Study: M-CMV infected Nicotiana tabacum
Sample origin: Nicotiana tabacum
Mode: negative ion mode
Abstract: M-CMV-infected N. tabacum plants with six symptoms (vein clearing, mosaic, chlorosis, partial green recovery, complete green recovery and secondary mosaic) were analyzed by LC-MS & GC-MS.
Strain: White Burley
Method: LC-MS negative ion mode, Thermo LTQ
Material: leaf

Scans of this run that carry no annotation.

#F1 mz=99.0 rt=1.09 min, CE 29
54.7,40 | 98.6,1000

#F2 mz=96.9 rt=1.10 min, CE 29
52.7,20 | 96.7,1000

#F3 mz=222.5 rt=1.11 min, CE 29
178.6,1000 | 204.9,66 | 208.9,78 | 222.8,123

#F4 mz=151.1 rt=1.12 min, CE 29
50.4,21 | 88.6,16 | 98.8,38 | 99.8,190 | 100.9,11 | 106.9,15 | 107.8,20 | 118.7,15 | 121.8,89 | 122.7,13 | 130.5,15 | 132.3,19 | 133.0,76 | 134.2,9 | 135.9,15 | 150.9,1000

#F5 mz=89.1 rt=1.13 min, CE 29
87.9,139 | 88.8,1000

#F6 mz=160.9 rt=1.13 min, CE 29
100.8,87 | 116.7,1000 | 130.9,62 | 133.0,52 | 142.8,45 | 160.9,54

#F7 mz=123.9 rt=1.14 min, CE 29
61.7,1000 | 79.5,775 | 104.9,40 | 123.9,100

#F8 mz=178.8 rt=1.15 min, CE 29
88.9,44 | 134.7,1000 | 142.8,62 | 160.8,128

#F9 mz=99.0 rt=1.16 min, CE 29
54.7,33 | 98.8,1000

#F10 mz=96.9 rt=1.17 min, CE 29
52.7,23 | 96.8,1000

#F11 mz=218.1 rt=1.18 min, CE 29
120.7,1000

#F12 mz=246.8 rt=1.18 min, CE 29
161.0,347 | 202.9,1000

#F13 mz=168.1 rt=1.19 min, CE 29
123.8,1000 | 147.8,737

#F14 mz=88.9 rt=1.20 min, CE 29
88.0,219 | 88.9,1000

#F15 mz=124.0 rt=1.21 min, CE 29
61.7,1000 | 79.0,176 | 79.7,624 | 123.8,134

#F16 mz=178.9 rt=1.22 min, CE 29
88.9,40 | 92.9,77 | 118.8,115 | 134.8,1000 | 135.9,78 | 142.9,71 | 160.9,142 | 162.9,725

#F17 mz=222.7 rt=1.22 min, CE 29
178.3,261 | 178.9,1000 | 199.9,58 | 222.9,78

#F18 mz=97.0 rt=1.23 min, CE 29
52.8,18 | 96.7,1000

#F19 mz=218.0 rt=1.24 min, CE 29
120.7,1000

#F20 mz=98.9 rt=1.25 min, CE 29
54.7,46 | 98.7,1000

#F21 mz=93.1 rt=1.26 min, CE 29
72.9,12 | 73.9,8 | 92.9,1000

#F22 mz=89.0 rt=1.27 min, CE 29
87.9,161 | 88.8,1000

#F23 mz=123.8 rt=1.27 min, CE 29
61.8,1000 | 79.1,150 | 79.7,641 | 104.9,51 | 123.8,122

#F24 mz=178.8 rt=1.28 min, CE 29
86.9,63 | 88.7,49 | 118.8,40 | 134.6,1000 | 142.9,79 | 160.8,189

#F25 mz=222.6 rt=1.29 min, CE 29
178.7,1000 | 199.9,69 | 208.8,150 | 210.0,43 | 222.9,78

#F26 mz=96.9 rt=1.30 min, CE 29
52.8,17 | 96.7,1000

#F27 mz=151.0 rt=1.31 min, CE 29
88.8,29 | 98.8,58 | 99.9,120 | 100.7,24 | 106.5,57 | 118.1,17 | 118.9,70 | 120.7,20 | 121.9,119 | 122.6,15 | 123.7,13 | 130.8,50 | 132.1,97 | 133.0,298 | 133.9,24 | 135.7,53 | 137.0,20 | 150.9,1000

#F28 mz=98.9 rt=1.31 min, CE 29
54.7,29 | 98.7,1000

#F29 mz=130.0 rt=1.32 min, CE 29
128.9,44 | 129.9,1000

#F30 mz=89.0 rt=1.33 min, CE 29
75.9,1 | 88.7,1000

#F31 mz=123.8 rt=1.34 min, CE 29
61.7,1000 | 79.5,863 | 123.8,149

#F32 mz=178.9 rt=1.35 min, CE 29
88.8,61 | 118.8,47 | 134.0,71 | 134.9,1000 | 143.0,94 | 161.0,218

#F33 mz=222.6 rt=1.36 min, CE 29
178.6,1000 | 199.7,88 | 204.9,49 | 209.9,54 | 222.8,101

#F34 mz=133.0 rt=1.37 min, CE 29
132.9,1000

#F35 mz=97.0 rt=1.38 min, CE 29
52.7,25 | 96.7,1000

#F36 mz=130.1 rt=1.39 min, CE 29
129.9,1000

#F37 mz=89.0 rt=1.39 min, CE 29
87.9,206 | 88.8,1000

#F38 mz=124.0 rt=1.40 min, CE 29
61.7,1000 | 79.6,688 | 104.8,53 | 123.9,121

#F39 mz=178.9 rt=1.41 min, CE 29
88.9,89 | 118.9,78 | 132.9,176 | 134.8,1000 | 142.9,153 | 160.9,349

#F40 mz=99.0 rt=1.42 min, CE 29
54.8,40 | 98.7,1000

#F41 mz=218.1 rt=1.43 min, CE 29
87.8,1000 | 146.0,65

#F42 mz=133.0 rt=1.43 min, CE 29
132.8,1000

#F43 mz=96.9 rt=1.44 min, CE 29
52.7,21 | 96.7,1000

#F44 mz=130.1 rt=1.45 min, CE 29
84.8,18 | 112.9,8 | 129.9,1000

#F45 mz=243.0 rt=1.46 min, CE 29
96.8,72 | 162.8,906 | 164.0,67 | 170.8,1000 | 171.9,56 | 200.0,66

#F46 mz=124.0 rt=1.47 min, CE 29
61.7,1000 | 79.6,804 | 104.9,42 | 123.8,142

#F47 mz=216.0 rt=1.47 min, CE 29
102.7,120 | 127.8,1000

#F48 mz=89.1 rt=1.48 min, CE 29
75.9,1 | 88.7,1000

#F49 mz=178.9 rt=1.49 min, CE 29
88.8,77 | 118.8,92 | 130.7,41 | 133.0,60 | 134.7,1000 | 142.9,178 | 160.9,340

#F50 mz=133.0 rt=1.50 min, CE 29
131.9,14 | 132.9,1000

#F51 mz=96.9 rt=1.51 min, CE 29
52.7,23 | 96.7,1000
